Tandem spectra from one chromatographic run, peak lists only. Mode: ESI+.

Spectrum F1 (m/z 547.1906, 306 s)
mz,intensity
526.988,27
501.018,33
403.215,21
376.969,28
371.065,20
340.939,25
338.109,321
337.105,999
261.118,32
234.061,34
233.074,196
232.987,34
193.125,30
160.994,25
149.020,27

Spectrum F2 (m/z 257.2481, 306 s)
mz,intensity
233.049,141
163.075,999

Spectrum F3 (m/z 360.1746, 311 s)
mz,intensity
342.259,39
339.215,97
338.204,108
295.165,127
293.071,97
233.069,160
164.082,157
163.070,999
163.047,188
147.122,199
105.040,127

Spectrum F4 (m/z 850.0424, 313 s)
mz,intensity
808.998,101
808.005,999
807.843,48
675.976,140
563.965,68
563.897,49
441.960,61
438.188,151
437.192,258
437.166,209
437.106,47
389.998,51
357.946,50
348.985,56
333.019,44
330.934,50
319.942,96
227.927,50

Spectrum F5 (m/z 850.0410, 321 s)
mz,intensity
850.034,691
808.996,249
808.001,999
807.931,307
675.961,145
583.982,74
563.964,141
461.013,91
451.896,68
408.082,72
372.950,77
359.943,167
359.036,89
299.914,81
297.932,97
248.914,104
228.897,89
199.074,83

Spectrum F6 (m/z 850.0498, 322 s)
mz,intensity
808.995,182
808.939,97
808.000,999
807.841,89
696.004,62
675.989,93
675.947,148
655.997,57
563.949,86
544.980,59
523.940,120
451.955,69
431.934,55
411.962,58
335.947,57
233.052,59
221.930,52
164.964,56

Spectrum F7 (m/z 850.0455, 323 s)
mz,intensity
850.045,344
810.009,78
809.013,200
808.872,76
808.009,999
807.886,142
807.822,108
676.993,103
563.961,135
543.977,108
529.226,75
431.916,99
319.930,107
288.006,108
276.979,84
269.924,77
230.929,74
208.955,79

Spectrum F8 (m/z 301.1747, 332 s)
mz,intensity
301.177,999
297.097,81
276.273,58
263.994,66
263.243,51
240.225,74
239.173,71
239.001,61
168.871,32
164.065,77

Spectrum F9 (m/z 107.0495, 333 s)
mz,intensity
107.051,999
107.017,102

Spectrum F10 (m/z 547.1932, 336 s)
mz,intensity
507.217,38
455.166,29
381.867,32
339.116,52
338.205,38
338.103,310
338.025,34
337.100,999
336.945,33
336.774,27
233.116,49
233.076,129
221.117,32
213.031,50
167.044,32
163.061,38
133.966,38
108.999,30

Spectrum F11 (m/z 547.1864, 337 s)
mz,intensity
545.419,32
527.247,28
385.134,24
365.140,29
361.218,25
355.092,25
352.981,36
339.112,30
338.110,129
337.105,999
337.023,36
255.089,24
251.191,26
234.075,35
233.075,122
233.040,30
149.939,28
85.060,27

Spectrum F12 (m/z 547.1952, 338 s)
mz,intensity
545.229,24
536.995,27
495.226,29
468.209,22
407.020,34
365.154,26
339.230,36
339.108,56
338.114,188
338.087,187
337.104,999
336.956,28
336.135,24
285.183,31
235.076,24
233.075,103
233.007,25
115.961,41

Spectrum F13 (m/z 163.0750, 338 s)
mz,intensity
163.073,999
120.079,108
105.037,413
77.062,170

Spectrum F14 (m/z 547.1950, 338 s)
mz,intensity
507.300,22
384.990,23
366.053,24
355.205,30
339.213,22
339.109,52
338.108,241
338.064,32
338.010,30
337.104,999
329.097,24
270.890,21
268.909,21
267.053,23
261.124,21
233.080,134
115.954,26
81.034,38

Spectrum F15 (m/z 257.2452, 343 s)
mz,intensity
257.247,999
220.217,180
220.197,110
178.993,78
167.073,184
163.071,239

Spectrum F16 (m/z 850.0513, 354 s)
mz,intensity
850.048,508
809.004,233
808.944,78
807.995,999
694.001,91
676.985,95
675.986,165
566.982,76
563.965,127
451.950,81
384.008,75
365.143,73
338.101,115
328.975,79
296.944,80
278.949,81
257.952,83
236.946,128

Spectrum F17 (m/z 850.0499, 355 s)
mz,intensity
850.057,370
809.968,71
809.003,315
807.997,999
791.039,78
693.989,122
675.978,130
675.941,94
675.890,78
583.983,71
563.976,85
543.917,119
391.938,85
328.972,87
268.921,72
233.087,81
229.922,100
189.093,79

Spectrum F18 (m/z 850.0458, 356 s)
mz,intensity
828.024,95
809.013,186
808.974,130
808.930,112
807.996,999
807.922,334
675.985,160
563.970,114
563.927,111
543.962,121
500.988,101
434.474,102
328.967,144
248.915,98
236.961,110
236.928,132
166.044,114
153.993,93

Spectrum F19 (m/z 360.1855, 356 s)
mz,intensity
357.213,127
343.742,67
342.354,73
340.216,64
339.232,35
333.261,197
283.022,153
247.157,185
220.121,70
192.943,207
179.003,115
164.082,185
163.067,999

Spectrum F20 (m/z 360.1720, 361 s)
mz,intensity
358.262,121
343.153,124
339.195,141
305.205,151
224.176,44
221.041,118
164.082,350
163.075,999
105.032,269
97.079,131

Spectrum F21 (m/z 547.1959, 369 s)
mz,intensity
545.050,42
543.967,47
509.037,35
465.234,42
428.893,50
341.258,35
339.084,39
338.108,235
338.046,101
337.856,40
337.107,999
337.027,36
310.945,48
267.017,57
233.076,135
233.048,37
229.916,36
160.998,45

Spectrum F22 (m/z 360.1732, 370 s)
mz,intensity
358.351,129
341.315,193
339.229,159
164.076,156
163.112,50
163.072,999
143.088,116

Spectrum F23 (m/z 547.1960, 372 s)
mz,intensity
541.230,38
526.960,34
508.995,34
475.188,39
437.090,36
431.957,38
407.046,32
339.113,36
338.114,279
337.103,999
337.027,54
320.910,34
276.849,39
261.115,40
250.895,42
233.074,184
233.035,36
130.990,32

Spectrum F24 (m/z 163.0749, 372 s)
mz,intensity
163.073,999
134.093,154
121.046,118
105.042,195

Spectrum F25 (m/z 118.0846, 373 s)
mz,intensity
118.086,999
118.064,111

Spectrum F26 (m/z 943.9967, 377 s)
mz,intensity
943.987,999
884.016,114
731.101,162
721.071,138
702.315,142
661.517,128
661.369,270
635.340,121
631.078,124
629.228,131
477.680,207
405.157,100
402.083,145
365.143,97
353.197,142
323.211,93
239.196,142
201.042,242

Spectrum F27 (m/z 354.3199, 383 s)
mz,intensity
354.321,999
351.727,128
350.309,217
332.310,340
332.234,164
331.305,676
331.208,177
316.993,225
313.286,146
309.070,155
307.116,340
236.121,225
234.103,225
217.049,261
215.016,168
178.066,327
117.067,239
115.962,190

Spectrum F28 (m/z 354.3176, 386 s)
mz,intensity
354.323,348
349.331,143
337.230,196
336.214,219
332.319,196
332.267,134
331.307,999
331.253,129
331.220,285
331.145,116
313.291,277
313.208,129
295.060,254
279.066,259
237.110,120
233.061,174
131.085,241
97.044,205

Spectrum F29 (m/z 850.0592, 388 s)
mz,intensity
850.050,735
810.018,102
808.986,289
807.999,999
675.981,272
563.968,94
543.971,142
523.954,112
523.916,111
453.932,96
411.956,101
348.979,121
337.109,132
321.197,96
320.204,119
299.928,96
243.933,94
241.943,135

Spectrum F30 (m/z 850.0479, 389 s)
mz,intensity
850.048,549
808.999,214
808.007,999
676.976,86
675.984,254
655.984,95
655.888,101
563.919,89
359.845,85
337.119,101
299.947,82
299.921,97
297.935,79
245.927,83
228.917,86
227.919,76
175.987,79
161.036,83

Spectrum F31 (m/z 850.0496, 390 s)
mz,intensity
850.055,663
814.153,74
808.989,387
807.996,999
807.722,141
696.001,81
655.947,81
627.971,79
563.934,154
554.976,102
552.019,74
543.952,133
500.919,102
375.083,76
359.031,67
324.938,81
218.969,82
212.120,98

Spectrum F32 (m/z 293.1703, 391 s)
mz,intensity
291.217,779
291.148,619
289.161,959
268.995,819
247.088,999
235.127,899
213.044,360

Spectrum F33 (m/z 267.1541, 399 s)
mz,intensity
227.142,272
205.209,832
107.086,999

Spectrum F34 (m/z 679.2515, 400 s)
mz,intensity
367.133,44
366.141,188
365.135,999
339.111,28
338.110,89
337.103,532
337.044,46
337.009,33

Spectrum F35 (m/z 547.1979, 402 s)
mz,intensity
545.371,29
455.233,45
429.173,26
350.996,24
339.109,27
339.092,23
338.107,110
338.058,31
338.013,36
337.708,23
337.177,26
337.105,999
337.041,53
337.017,64
261.104,25
234.085,60
233.081,164
187.929,34

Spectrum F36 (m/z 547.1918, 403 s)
mz,intensity
513.142,44
488.954,34
365.149,35
338.088,198
338.042,42
337.104,999
337.039,75
328.981,54
309.241,33
307.152,71
283.014,79
261.184,42
234.980,58
233.083,120
233.046,33
177.976,57
163.070,46
105.031,60

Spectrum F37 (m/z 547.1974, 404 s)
mz,intensity
545.351,28
492.506,48
448.196,43
411.083,78
339.113,60
338.947,74
338.108,152
338.056,82
337.105,999
323.060,63
319.190,65
275.154,47
271.121,37
250.081,51
233.123,61
233.082,168
233.055,35
115.967,45

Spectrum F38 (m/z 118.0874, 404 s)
mz,intensity
118.087,999
113.965,83
85.943,158

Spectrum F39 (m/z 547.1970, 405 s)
mz,intensity
537.927,48
533.986,41
524.068,33
407.043,29
347.992,54
339.103,139
338.313,29
338.106,252
337.101,999
336.690,52
291.025,48
277.166,40
269.105,64
238.950,39
237.069,33
234.073,107
233.073,101
230.188,38

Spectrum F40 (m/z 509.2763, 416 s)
mz,intensity
472.232,813
461.000,881
454.208,643
453.216,999
431.182,779
425.060,457
420.942,711
347.001,813
337.104,762
319.112,694
312.075,542
286.979,542
247.089,881
239.158,559
233.059,982
105.037,779

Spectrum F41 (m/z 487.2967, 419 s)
mz,intensity
487.290,999
432.256,251
431.225,683
424.258,213
387.226,172
376.171,233
375.169,673
375.122,127
320.082,271
319.113,381
319.040,120
264.055,206
263.042,501
245.027,141
233.122,120
224.167,165
197.040,192
171.035,172

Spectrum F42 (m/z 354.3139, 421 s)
mz,intensity
354.315,999
352.222,132
351.432,141
350.338,135
349.310,221
334.231,150
331.300,702
331.265,285
331.000,144
313.207,162
304.270,162
199.071,205
195.098,138
181.095,132
129.077,150
117.070,202
107.042,141
99.064,196

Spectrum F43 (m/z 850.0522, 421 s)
mz,intensity
809.711,62
808.940,59
807.998,999
807.532,59
675.986,151
543.852,61
513.966,62
504.107,62
471.973,62
471.941,96
440.967,62
405.014,80
322.082,70
299.922,61
297.130,66
277.928,58
238.934,58
227.927,77

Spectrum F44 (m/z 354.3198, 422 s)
mz,intensity
354.316,525
350.307,123
349.313,186
332.966,213
332.292,204
332.242,168
331.303,999
330.161,132
313.275,120
295.275,156
293.215,111
293.171,150
251.279,123
147.082,186
132.077,126
131.088,411
121.067,117
117.075,174

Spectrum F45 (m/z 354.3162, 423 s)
mz,intensity
354.321,551
333.296,70
332.309,132
331.298,999
331.266,151
313.302,77
313.277,87
313.231,125
307.306,64
284.109,82
282.052,59
263.236,70
233.074,97
167.177,80
159.117,125
149.018,82
123.130,164
113.072,176

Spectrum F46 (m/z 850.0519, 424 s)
mz,intensity
850.063,172
809.013,77
808.990,63
808.772,68
808.002,999
807.881,93
807.753,79
675.969,74
675.916,75
655.861,82
635.919,75
542.701,65
472.919,57
431.946,65
365.117,70
311.003,56
286.065,59
153.123,61

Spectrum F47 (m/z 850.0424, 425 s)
mz,intensity
850.053,624
809.028,109
808.934,145
808.867,130
807.988,999
807.806,169
696.001,114
676.970,114
675.972,363
656.018,122
563.961,155
543.984,105
392.152,120
364.172,145
309.977,136
299.899,145
247.922,114
245.935,116

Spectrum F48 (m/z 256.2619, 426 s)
mz,intensity
235.154,539
195.112,999
195.091,530
189.997,371
177.149,159

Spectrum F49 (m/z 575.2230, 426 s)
mz,intensity
573.349,62
555.325,75
528.393,32
520.415,40
461.194,82
376.203,82
366.142,158
365.134,999
365.051,54
338.109,90
337.101,331
337.061,97
337.028,113
311.190,67
281.024,29
262.102,53
261.105,148
231.069,82

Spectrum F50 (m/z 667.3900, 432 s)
mz,intensity
620.175,34
409.270,34
353.263,27
353.062,36
350.919,28
345.322,34
339.118,46
339.103,44
338.108,181
338.082,126
337.102,999
335.213,36
333.154,41
323.265,57
314.273,58
256.870,29
165.918,36
127.113,55

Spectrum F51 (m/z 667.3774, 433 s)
mz,intensity
667.379,106
411.080,115
365.091,197
363.189,142
351.177,123
338.110,254
337.108,999
337.043,117
337.004,126
295.199,104
293.172,156
291.173,134
275.179,164
239.126,131
233.072,164
231.133,145
206.158,142
151.155,145

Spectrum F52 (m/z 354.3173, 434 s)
mz,intensity
354.318,799
352.341,114
350.278,164
332.299,105
331.304,999
328.187,92
322.200,119
315.144,125
314.303,89
313.300,103
313.278,244
283.102,189
205.149,83
165.093,89
163.075,147
148.052,153
140.062,172
103.057,142

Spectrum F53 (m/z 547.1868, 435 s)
mz,intensity
545.379,34
544.277,24
431.240,40
375.162,45
353.103,38
339.118,108
338.104,176
338.046,29
337.103,999
337.028,57
292.887,24
288.137,24
253.104,44
233.090,77
233.070,92

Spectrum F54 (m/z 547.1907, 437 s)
mz,intensity
545.277,37
521.242,52
509.179,34
507.313,72
472.357,31
431.125,60
344.980,24
340.000,57
338.095,208
337.105,999
336.698,27
313.100,52
258.955,84
234.071,91
233.076,199
219.125,48
216.956,75
84.061,85

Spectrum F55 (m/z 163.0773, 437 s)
mz,intensity
163.078,999
105.028,321

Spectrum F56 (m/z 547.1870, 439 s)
mz,intensity
545.166,35
484.899,43
377.073,41
339.211,45
339.114,142
339.069,39
338.101,343
338.056,56
337.103,999
337.030,54
336.999,38
335.174,47
305.155,71
277.088,46
235.874,70
233.084,133
233.057,37
232.062,66

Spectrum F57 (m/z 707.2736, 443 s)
mz,intensity
688.078,29
665.067,28
664.095,26
649.365,25
501.113,23
409.007,30
397.027,35
390.127,30
367.149,26
366.122,140
365.136,999
365.047,117
338.104,30
338.065,28
337.104,172
315.923,25
280.235,26
223.926,32

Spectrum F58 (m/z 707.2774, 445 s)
mz,intensity
567.710,32
536.835,74
395.058,35
393.156,34
368.144,35
368.049,48
366.143,236
366.112,125
366.083,89
365.236,54
365.132,999
365.013,42
364.975,49
338.107,48
337.099,124
333.166,32
243.063,41
237.156,52

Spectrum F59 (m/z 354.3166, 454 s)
mz,intensity
333.308,82
331.299,999
331.253,153
331.149,82
315.284,93
314.294,172
313.297,279
313.263,191
257.236,82
235.254,84
233.119,130
163.076,91
129.076,133
128.100,86
99.064,214
97.045,130
95.017,75
85.043,119

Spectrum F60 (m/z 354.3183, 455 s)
mz,intensity
350.317,132
349.319,368
332.314,199
331.341,148
331.305,999
331.221,116
313.301,269
303.282,116
295.282,132
265.230,114
187.000,168
161.101,173
147.080,114
145.107,158
99.059,189
97.100,184
95.017,264
80.024,166

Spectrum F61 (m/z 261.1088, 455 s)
mz,intensity
261.107,999
259.102,39
143.134,85

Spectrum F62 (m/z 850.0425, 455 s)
mz,intensity
809.040,144
808.996,167
808.945,204
808.888,95
808.006,999
807.841,140
675.996,394
675.925,103
655.943,95
563.952,112
369.897,128
365.197,111
359.941,169
348.979,95
319.939,178
245.941,97
227.936,109
225.941,101

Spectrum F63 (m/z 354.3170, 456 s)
mz,intensity
354.315,665
349.311,103
335.296,91
335.264,96
333.295,121
333.058,85
332.298,408
331.368,83
331.302,999
331.213,87
313.288,365
295.299,80
245.221,92
147.125,100
135.084,77
118.028,86
117.072,88
99.055,91

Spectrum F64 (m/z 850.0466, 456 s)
mz,intensity
808.988,193
808.004,999
807.920,128
592.021,79
469.989,80
460.367,70
451.963,70
431.934,72
347.994,89
338.111,72
337.951,113
337.094,113
319.935,91
319.873,77
254.966,69
250.894,89
233.984,77
227.933,165

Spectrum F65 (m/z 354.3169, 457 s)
mz,intensity
354.315,990
349.318,329
333.294,252
332.302,339
331.305,999
331.277,556
330.223,121
314.282,152
313.298,422
245.219,117
235.114,117
233.081,184
217.188,138
135.077,117
131.094,205
126.132,124
100.022,131
99.063,145

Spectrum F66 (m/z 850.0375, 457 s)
mz,intensity
809.032,113
808.980,126
808.000,999
807.914,125
807.870,146
807.837,123
676.954,70
676.004,185
675.948,99
563.985,80
543.954,75
505.328,68
451.902,68
428.967,76
337.109,110
205.202,67
175.975,71
159.087,80

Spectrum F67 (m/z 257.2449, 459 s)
mz,intensity
233.893,583
228.061,513
181.087,500
178.171,999
103.076,638
89.068,694

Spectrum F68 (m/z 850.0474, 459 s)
mz,intensity
850.044,487
810.024,98
808.986,222
808.881,117
808.003,999
807.895,135
807.847,156
675.966,289
523.959,125
471.965,125
431.957,109
425.988,96
365.128,119
339.926,104
319.943,129
247.924,140
233.069,106
225.936,98

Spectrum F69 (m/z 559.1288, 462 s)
mz,intensity
559.123,999
556.408,237
512.260,180
423.325,161
417.080,133
389.060,161
379.119,104
373.097,161
372.102,317
371.106,331
345.152,232
338.883,85
337.104,308
325.219,118
320.135,161
301.152,218
261.118,274
246.092,161

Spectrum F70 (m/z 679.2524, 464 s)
mz,intensity
367.141,36
366.133,243
365.134,999
365.045,25
338.105,102
337.102,476

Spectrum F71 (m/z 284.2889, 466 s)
mz,intensity
284.292,999
266.245,159
247.238,46
245.055,71
244.232,99
243.125,31
241.214,95
228.150,71
207.903,100
202.866,85
177.185,90
167.110,107
149.137,74

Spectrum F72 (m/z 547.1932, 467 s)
mz,intensity
543.624,25
509.136,37
474.873,46
339.117,89
338.107,260
337.104,999
337.054,239
337.004,67
330.181,55
288.143,82
283.143,58
234.832,59
234.083,81
233.077,114
209.072,52
191.036,39

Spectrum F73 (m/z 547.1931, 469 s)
mz,intensity
545.338,93
544.971,108
530.174,98
509.371,146
501.399,119
434.261,86
428.832,139
344.194,86
339.116,103
338.103,497
337.102,999
337.043,111
336.986,159
233.080,194
112.915,66
107.863,63
99.079,154

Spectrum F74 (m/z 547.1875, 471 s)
mz,intensity
545.391,84
378.173,50
366.039,55
365.087,64
339.111,64
339.094,64
338.121,155
338.079,99
337.104,999
233.072,176
230.060,71
228.919,86
178.004,76
117.084,102

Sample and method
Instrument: maXis
Run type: blank
Method: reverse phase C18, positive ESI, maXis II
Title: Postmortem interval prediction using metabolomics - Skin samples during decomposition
